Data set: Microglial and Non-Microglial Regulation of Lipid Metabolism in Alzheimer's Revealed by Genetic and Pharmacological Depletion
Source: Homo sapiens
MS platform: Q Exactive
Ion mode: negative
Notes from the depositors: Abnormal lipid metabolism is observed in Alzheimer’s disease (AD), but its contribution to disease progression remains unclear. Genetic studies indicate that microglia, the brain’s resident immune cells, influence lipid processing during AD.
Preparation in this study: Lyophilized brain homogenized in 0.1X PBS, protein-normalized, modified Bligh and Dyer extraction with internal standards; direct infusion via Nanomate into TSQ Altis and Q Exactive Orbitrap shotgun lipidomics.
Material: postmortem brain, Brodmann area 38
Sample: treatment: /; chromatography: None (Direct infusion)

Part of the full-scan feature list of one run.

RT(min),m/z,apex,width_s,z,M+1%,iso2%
0.05,613.382,2.6e4,6,-,-,-
0.06,734.966,3.2e4,3,-,-,-
0.07,625.949,2.5e4,5,-,-,-
0.10,595.884,3.2e4,3,-,-,-
0.10,708.931,2.9e4,5,-,-,-
0.10,565.288,2.5e4,5,-,-,-
0.10,683.465,3.1e4,4,-,-,-
0.10,740.421,2.8e4,6,-,-,-
0.12,676.437,5.2e4,5,-,-,-
0.12,760.982,4.2e4,4,-,-,-
0.12,785.510,3.5e4,5,-,-,-
0.12,902.595,2.9e4,5,-,-,-
0.13,820.556,4.1e4,6,-,-,-
0.14,680.569,3.0e4,4,-,-,-
0.14,915.580,2.9e4,4,-,-,-
0.14,768.387,2.9e4,4,-,-,-
0.17,942.418,3.7e4,4,-,-,-
0.17,609.448,3.1e4,5,-,-,-
0.17,857.923,3.5e4,5,-,-,-
0.18,911.883,3.8e4,6,-,-,-
0.19,702.510,5.4e4,14,-,-,-
0.19,818.575,5.2e4,8,-,-,-
0.19,926.923,5.1e4,8,-,-,-
0.19,601.947,4.6e4,5,-,-,-
0.19,770.499,4.3e4,4,-,-,-
0.19,934.524,4.2e4,18,-,-,-
0.19,953.832,4.2e4,9,-,-,-
0.19,759.511,3.9e4,5,-,-,-
0.20,854.512,3.9e4,12,-,-,-
0.22,817.496,5.4e4,10,-,-,-
0.23,890.924,5.2e4,6,-,-,-
0.23,860.428,4.8e4,5,-,-,-
0.23,879.599,4.3e4,9,-,-,-
0.23,848.501,4.2e4,4,-,-,-
0.23,878.491,4.1e4,3,-,-,-
0.23,845.639,3.9e4,6,-,-,-
0.23,864.495,3.5e4,5,-,-,-
0.23,758.937,5.0e4,5,-,-,-
0.23,856.502,5.0e4,9,-,-,-
0.23,696.366,3.6e4,10,-,-,-
0.23,643.428,3.6e4,6,-,-,-
0.24,842.540,4.7e4,6,-,-,-
0.24,782.489,4.2e4,6,-,-,-
0.24,912.515,4.1e4,6,-,-,-
0.24,839.590,3.6e4,4,-,-,-
0.24,760.542,3.3e4,4,-,-,-
0.26,779.535,5.7e4,30,-,-,-
0.26,580.860,5.5e4,4,-,-,-
0.26,932.468,5.0e4,32,-,-,-
0.26,717.464,3.9e4,4,-,-,-
0.26,651.401,3.6e4,4,-,-,-
0.30,767.558,2.4e4,3,-,-,-
0.31,767.513,3.9e4,25,-,-,-
0.33,902.595,5.5e4,23,-,-,-
0.34,847.637,5.7e4,15,-,-,-
0.34,904.642,5.4e4,6,-,-,-
0.34,886.500,4.9e4,22,-,-,-
0.34,728.505,4.4e4,6,-,-,-
0.34,740.480,4.4e4,17,-,-,-
0.34,558.309,4.1e4,19,-,-,-
0.34,827.557,4.1e4,7,-,-,-
0.34,695.407,4.1e4,3,-,-,-
0.34,624.948,4.0e4,5,-,-,-
0.34,661.541,3.2e4,4,-,-,-
0.34,844.539,2.9e4,4,-,-,-
0.35,933.526,5.5e4,17,-,-,-
0.35,626.523,5.2e4,12,-,-,-
0.35,714.392,5.1e4,5,-,-,-
0.35,578.439,5.0e4,4,-,-,-
0.35,805.495,4.6e4,7,-,-,-
0.35,652.341,4.2e4,8,-,-,-
0.35,581.289,3.9e4,4,-,-,-
0.35,573.479,3.5e4,10,-,-,-
0.35,901.619,3.4e4,5,-,-,-
0.35,863.650,3.3e4,4,-,-,-
0.35,854.547,3.0e4,7,-,-,-
0.35,682.471,3.0e4,3,-,-,-
0.36,698.464,5.2e4,9,-,-,-
0.36,627.526,4.7e4,12,-,-,-
0.36,896.557,4.5e4,6,-,-,-
0.36,979.556,4.0e4,7,-,-,-
0.36,696.600,3.9e4,9,-,-,-
0.36,805.551,3.5e4,9,-,-,-
0.37,790.932,4.1e4,8,-,-,-
0.37,577.449,4.0e4,4,-,-,-
0.37,755.536,3.9e4,5,-,-,-
0.37,912.479,3.6e4,7,-,-,-
0.41,643.549,4.5e4,5,-,-,-
0.41,995.551,4.5e4,8,-,-,-
0.41,698.966,4.4e4,10,-,-,-
0.41,903.536,4.3e4,6,-,-,-
0.41,643.428,4.0e4,3,-,-,-
0.41,621.283,3.5e4,3,-,-,-
0.41,793.528,3.4e4,9,-,-,-
0.42,823.576,5.2e4,36,-,-,-
0.42,847.545,5.1e4,8,-,-,-
0.43,979.556,4.2e4,5,-,-,-
0.43,750.930,4.1e4,4,-,-,-
0.44,616.357,5.6e4,9,-,-,-
0.44,882.505,4.5e4,9,-,-,-
0.45,770.499,5.1e4,23,-,-,-
0.45,723.511,3.6e4,4,-,-,-
0.45,871.545,3.1e4,3,-,-,-
0.45,756.510,2.5e4,4,-,-,-
0.47,582.373,3.8e4,10,-,-,-
0.49,994.469,5.3e4,12,-,-,-
0.49,810.432,5.1e4,6,-,-,-
0.49,828.568,3.8e4,8,-,-,-
0.50,584.946,5.6e4,16,-,-,-
0.51,602.514,5.5e4,14,-,-,-
0.51,934.652,5.4e4,11,-,-,-
0.51,868.595,5.0e4,19,-,-,-
0.51,881.493,4.3e4,10,-,-,-
0.51,953.831,4.2e4,9,-,-,-
0.51,741.484,4.0e4,8,-,-,-
0.51,717.935,3.9e4,4,-,-,-
0.51,768.541,3.4e4,5,-,-,-
0.51,798.558,3.0e4,6,-,-,-
0.51,581.868,5.1e4,10,-,-,-
0.51,800.927,5.0e4,4,-,-,-
0.51,641.942,5.0e4,4,-,-,-
0.51,938.825,4.7e4,9,-,-,-
0.51,877.619,4.4e4,4,-,-,-
0.51,557.315,4.4e4,9,-,-,-
0.51,915.634,4.4e4,16,-,-,-
0.51,708.936,4.2e4,6,-,-,-
0.51,753.988,4.2e4,9,-,-,-
0.52,760.435,5.4e4,5,-,-,-
0.52,743.536,3.9e4,5,-,-,-
0.53,558.950,5.2e4,5,-,-,-
0.53,783.530,5.2e4,21,-,-,-
0.53,803.513,5.0e4,11,-,-,-
0.53,741.935,4.8e4,6,-,-,-
0.53,643.549,4.1e4,5,-,-,-
0.53,627.526,3.7e4,8,-,-,-
0.53,683.464,3.7e4,4,-,-,-
0.53,821.560,3.7e4,4,-,-,-
0.53,800.516,3.5e4,4,-,-,-
0.53,974.823,3.3e4,6,-,-,-
0.53,696.600,3.3e4,6,-,-,-
0.53,970.930,3.2e4,7,-,-,-
0.54,826.427,5.4e4,4,-,-,-
0.54,636.346,4.3e4,14,-,-,-
0.54,868.526,4.0e4,4,-,-,-
0.54,776.935,3.7e4,10,-,-,-
0.54,861.634,3.6e4,5,-,-,-
0.54,774.931,3.6e4,4,-,-,-
0.54,879.493,2.9e4,4,-,-,-
0.55,718.387,4.6e4,16,-,-,-
0.56,773.546,4.9e4,13,-,-,-
0.57,624.948,3.2e4,3,-,-,-
0.57,684.939,3.0e4,4,-,-,-
0.60,752.507,2.7e4,4,-,-,-
0.64,736.387,5.0e4,12,-,-,-
0.64,843.530,4.7e4,9,-,-,-
0.64,995.550,4.7e4,4,-,-,-
0.64,934.655,4.6e4,12,-,-,-
0.64,845.559,3.6e4,8,-,-,-
0.64,818.575,5.6e4,5,-,-,-
0.64,820.557,4.3e4,5,-,-,-
0.65,918.654,5.6e4,32,-,-,-
0.65,934.523,5.4e4,11,-,-,-
0.65,856.527,5.2e4,11,-,-,-
0.65,991.911,4.8e4,8,-,-,-
0.65,774.498,4.8e4,5,-,-,-
0.65,701.525,4.2e4,8,-,-,-
0.65,582.374,3.9e4,4,-,-,-
0.66,793.431,5.4e4,21,-,-,-
0.66,941.915,5.2e4,5,-,-,-
0.66,558.309,5.0e4,9,-,-,-
0.66,563.330,4.8e4,6,-,-,-
0.66,714.392,4.4e4,6,-,-,-
0.66,800.516,4.3e4,4,-,-,-
0.66,839.590,3.9e4,3,-,-,-
0.67,753.988,4.7e4,7,-,-,-
0.67,593.445,4.5e4,18,-,-,-
0.67,573.325,4.5e4,5,-,-,-
0.67,874.501,4.1e4,3,-,-,-
0.67,843.510,3.6e4,4,-,-,-
0.68,652.340,5.1e4,8,-,-,-
0.68,696.600,4.7e4,7,-,-,-
0.68,903.537,4.5e4,5,-,-,-
0.68,756.511,4.3e4,6,-,-,-
0.68,912.516,4.2e4,6,-,-,-
0.69,847.545,4.3e4,7,-,-,-
0.69,974.823,4.2e4,5,-,-,-
0.70,843.427,4.8e4,15,-,-,-
0.70,915.634,4.3e4,17,-,-,-
0.70,682.471,4.3e4,4,-,-,-
0.70,743.536,4.2e4,8,-,-,-
0.71,970.931,3.4e4,10,-,-,-
0.72,580.860,5.0e4,3,-,-,-
0.72,780.580,3.4e4,5,-,-,-
0.72,573.325,3.1e4,5,-,-,-
0.73,870.614,4.8e4,7,-,-,-
0.73,753.486,4.7e4,6,-,-,-
0.73,675.442,4.2e4,7,-,-,-
0.73,894.616,3.7e4,6,-,-,-
0.73,788.575,3.6e4,5,-,-,-
0.73,861.633,3.5e4,7,-,-,-
